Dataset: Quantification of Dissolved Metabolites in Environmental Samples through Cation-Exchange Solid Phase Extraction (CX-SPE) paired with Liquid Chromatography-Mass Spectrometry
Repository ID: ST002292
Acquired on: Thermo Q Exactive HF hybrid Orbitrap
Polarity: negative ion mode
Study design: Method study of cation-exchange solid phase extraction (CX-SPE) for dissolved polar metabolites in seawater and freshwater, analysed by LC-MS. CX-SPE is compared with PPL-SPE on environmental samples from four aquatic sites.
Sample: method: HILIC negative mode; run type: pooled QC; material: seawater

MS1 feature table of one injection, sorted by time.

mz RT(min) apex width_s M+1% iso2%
114.935 13.33 1.1e5 18 - -
215.093 13.33 4.2e4 21 - -
230.105 13.35 6.5e4 31 - -
440.861 13.35 6.1e4 54 - -
61.027 13.37 6.8e4 13 - -
107.986 13.38 5.2e4 12 - -
286.891 13.38 4.5e4 34 - -
61.004 13.40 4.2e4 14 - -
244.906 13.41 8.6e4 84 - -
61.017 13.45 2.2e5 5 - -
289.116 13.46 4.8e4 15 - -
137.046 13.48 4.7e4 15 - -
147.056 13.48 4.2e4 91 - -
122.035 13.50 2.7e5 16 - -
123.030 13.50 4.3e4 6 - -
152.985 13.51 1.1e5 17 - -
138.940 13.53 4.0e4 91 - -
61.017 13.60 1.1e5 7 - -
114.935 13.60 9.6e4 11 - -
305.088 13.60 5.1e4 12 - -
227.013 13.60 4.4e4 29 - -
215.002 13.61 7.5e4 12 - -
212.134 13.61 6.4e4 7 - -
170.004 13.61 5.1e4 12 - -
310.878 13.63 7.2e4 88 - -
157.011 13.63 5.6e4 21 - -
61.016 13.65 2.2e5 14 - -
226.994 13.65 5.8e4 9 - -
122.035 13.66 3.2e5 18 - -
212.131 13.66 6.8e4 7 - -
211.073 13.66 5.7e4 148 - -
255.100 13.66 5.3e4 35 - -
176.057 13.66 4.5e4 10 - -
121.059 13.66 4.0e4 69 - -
565.048 13.68 6.6e4 10 - -
180.996 13.68 4.2e4 7 - -
281.052 13.69 7.6e4 16 - -
212.016 13.69 6.9e4 22 - -
61.116 13.71 1.7e5 17 - -
94.004 13.71 7.4e4 8 - -
143.035 13.71 5.2e4 8 - -
162.030 13.71 4.6e4 105 - -
216.921 13.71 4.1e4 8 - -
223.073 13.71 4.0e4 22 - -
95.060 13.73 4.6e4 19 - -
227.009 13.74 4.3e4 17 - -
246.898 13.76 4.8e4 7 - -
101.980 13.76 4.0e4 80 - -
99.988 13.78 1.7e5 9 - -
166.957 13.78 1.5e5 221 - -
155.988 13.78 9.1e4 12 - -
116.958 13.78 7.3e4 87 - -
212.131 13.78 6.9e4 14 - -
246.930 13.78 6.8e4 64 - -
197.999 13.79 4.2e4 14 - -
143.107 13.81 1.0e5 570 - -
114.935 13.81 9.6e4 15 - -
138.977 13.81 8.3e4 15 - -
172.070 13.81 4.5e4 14 - -
158.054 13.81 4.1e4 34 - -
66.009 13.82 3.0e5 10 - -
65.997 13.82 2.6e5 9 - -
69.008 13.82 1.2e5 7 - -
166.062 13.82 9.3e4 106 - -
125.899 13.82 5.7e4 28 - -
172.051 13.82 4.2e4 46 - -
93.045 13.82 4.0e4 20 - -
199.073 13.84 3.9e4 29 - -
90.009 13.89 2.9e5 27 - -
232.084 13.89 4.6e4 15 - -
242.105 13.89 4.4e4 23 - -
61.027 13.94 7.4e4 21 - -
114.935 13.96 7.9e4 9 - -
158.016 13.96 4.2e4 19 - -
228.981 14.01 4.1e4 4 - -
61.002 14.02 1.7e5 5 - -
259.023 14.04 5.3e4 17 - -
110.024 14.04 5.1e4 28 - -
154.061 14.04 4.9e4 35 - -
112.014 14.04 4.9e4 4 - -
149.054 14.04 4.7e4 11 - -
229.084 14.04 4.1e4 52 - -
114.935 14.06 7.7e4 6 - -
180.957 14.06 7.2e4 75 - -
115.050 14.06 5.6e4 61 - -
264.899 14.06 4.9e4 30 - -
197.083 14.06 4.3e4 79 - -
100.489 14.09 6.2e4 15 - -
115.029 14.12 6.7e4 31 - -
125.899 14.12 6.4e4 15 - -
61.002 14.14 1.3e5 13 - -
150.970 14.16 1.4e5 12 - -
186.947 14.17 2.9e5 12 - -
188.944 14.17 1.0e5 11 - -
285.964 14.17 7.0e4 15 - -
61.003 14.17 6.0e4 11 - -
114.935 14.19 9.2e4 6 - -
226.073 14.19 4.3e4 48 - -
218.105 14.19 4.3e4 56 - -
79.956 14.20 2.3e5 14 - -
